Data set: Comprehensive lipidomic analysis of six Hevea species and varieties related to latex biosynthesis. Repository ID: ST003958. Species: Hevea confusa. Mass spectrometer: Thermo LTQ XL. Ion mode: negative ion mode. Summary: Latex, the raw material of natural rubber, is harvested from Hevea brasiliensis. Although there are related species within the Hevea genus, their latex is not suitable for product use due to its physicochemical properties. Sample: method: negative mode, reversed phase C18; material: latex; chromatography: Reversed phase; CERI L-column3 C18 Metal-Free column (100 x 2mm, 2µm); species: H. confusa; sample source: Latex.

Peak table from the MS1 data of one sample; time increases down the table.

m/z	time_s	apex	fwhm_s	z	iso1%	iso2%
233.2	893	7.2e3	69	-	-	-
642.1	897	3.4e3	66	-	-	-
1122.3	901	2.9e3	44	-	-	-
881.2	901	2.1e3	29	-	-	-
789.2	906	5.7e3	46	-	-	-
502.1	909	5.1e3	44	-	-	-
250.2	911	3.1e3	55	-	-	-
593.2	914	9.4e3	53	-	-	-
1262.7	916	2.2e3	16	-	-	-
501.1	921	1.2e4	46	-	-	-
503.1	921	1.8e3	10	-	-	-
593.2	926	9.0e3	22	-	-	-
543.1	926	5.3e3	43	-	-	-
249.1	928	1.6e4	48	-	-	-
233.2	928	7.1e3	30	-	-	-
790.2	928	4.2e3	54	-	-	-
642.1	929	2.9e3	17	-	-	-
641.4	936	4.1e3	19	-	-	-
881.2	936	2.8e3	15	-	-	-
685.2	938	4.1e3	30	-	-	-
789.2	940	1.0e4	21	-	-	-
485.3	940	4.2e3	12	-	-	-
805.2	940	4.0e3	17	-	-	-
1262.7	940	2.1e3	17	-	-	-
336.9	951	3.6e3	18	-	-	-
1190.6	953	1.7e3	10	-	-	-
233.2	956	7.4e3	16	-	-	-
1262.7	958	2.4e3	8	-	-	-
250.1	958	2.2e3	6	-	-	-
694.5	961	2.0e3	11	-	-	-
693.4	963	4.9e3	20	-	-	-
642.1	964	3.1e3	18	-	-	-
543.1	966	5.1e3	10	-	-	-
1190.6	967	2.3e3	6	-	-	-
425.0	968	2.2e3	8	-	-	-
249.1	969	1.4e4	24	-	-	-
1122.3	969	3.3e3	70	-	-	-
502.2	969	2.4e3	13	-	-	-
1129.3	974	7.4e3	66	-	-	-
352.8	974	4.5e3	8	-	-	-
250.1	974	2.8e3	8	-	-	-
229.9	974	2.0e3	21	-	-	-
723.5	979	3.6e3	10	-	-	-
643.4	980	4.7e3	17	-	-	-
233.2	983	7.9e3	6	-	-	-
336.9	983	2.7e3	7	-	-	-
425.1	983	1.9e3	7	-	-	-
758.5	983	3.4e3	13	-	-	-
1146.0	985	2.6e3	74	-	-	-
502.1	985	2.3e3	15	-	-	-
1190.7	985	2.1e3	11	-	-	-
543.1	988	5.5e3	12	-	-	-
791.5	988	5.3e3	11	-	-	-
642.1	993	2.7e3	10	-	-	-
1119.7	994	2.3e3	4	-	-	-
229.9	994	1.8e3	8	-	-	-
985.6	995	1.0e4	13	1	63	-
643.4	995	3.1e3	14	-	-	-
247.9	995	2.4e3	10	-	-	-
833.5	1000	9.2e3	14	1	55	-
1129.3	1000	7.6e3	105	-	-	-
233.2	1002	6.8e3	24	-	-	-
637.1	1005	3.1e3	23	-	-	-
669.4	1008	4.5e3	32	-	-	-
695.5	1011	4.8e4	24	1	44	11
791.5	1013	1.6e4	14	1	47	-
880.4	1015	2.4e3	23	-	-	-
642.1	1017	2.6e3	16	-	-	-
1262.7	1020	2.4e3	40	-	-	-
485.3	1021	2.8e3	5	-	-	-
307.9	1021	1.8e3	13	-	-	-
585.3	1026	1.1e4	14	1	49	-
730.3	1026	7.9e3	14	1	49	-
767.5	1031	3.8e3	14	-	-	-
1122.3	1031	2.8e3	148	-	-	-
637.1	1031	2.3e3	26	-	-	-
645.4	1033	5.1e3	20	-	-	-
249.1	1035	1.4e4	149	-	-	-
233.1	1035	6.0e3	19	-	-	-
594.2	1035	2.6e3	45	-	-	-
642.1	1035	2.6e3	13	-	-	-
1254.8	1038	9.3e3	13	1	58	-
790.2	1040	4.5e3	26	-	-	-
915.6	1040	2.7e3	12	-	-	-
229.9	1040	2.4e3	14	-	-	-
961.6	1043	1.4e4	18	1	45	-
352.9	1043	4.0e3	48	-	-	-
336.9	1043	3.2e3	70	-	-	-
233.1	1047	6.4e3	39	-	-	-
671.5	1057	4.1e4	23	1	37	10
987.6	1057	3.2e4	15	1	53	18
828.6	1057	6.3e3	13	-	-	-
1004.6	1057	5.4e3	13	-	-	-
835.5	1057	4.4e3	12	-	-	-
485.3	1057	3.0e3	45	-	-	-
739.5	1059	4.7e3	10	-	-	-
767.5	1059	4.5e3	18	-	-	-
786.6	1064	1.4e4	18	1	34	-
803.6	1064	7.6e3	16	-	-	-
833.5	1064	2.7e3	23	-	-	-
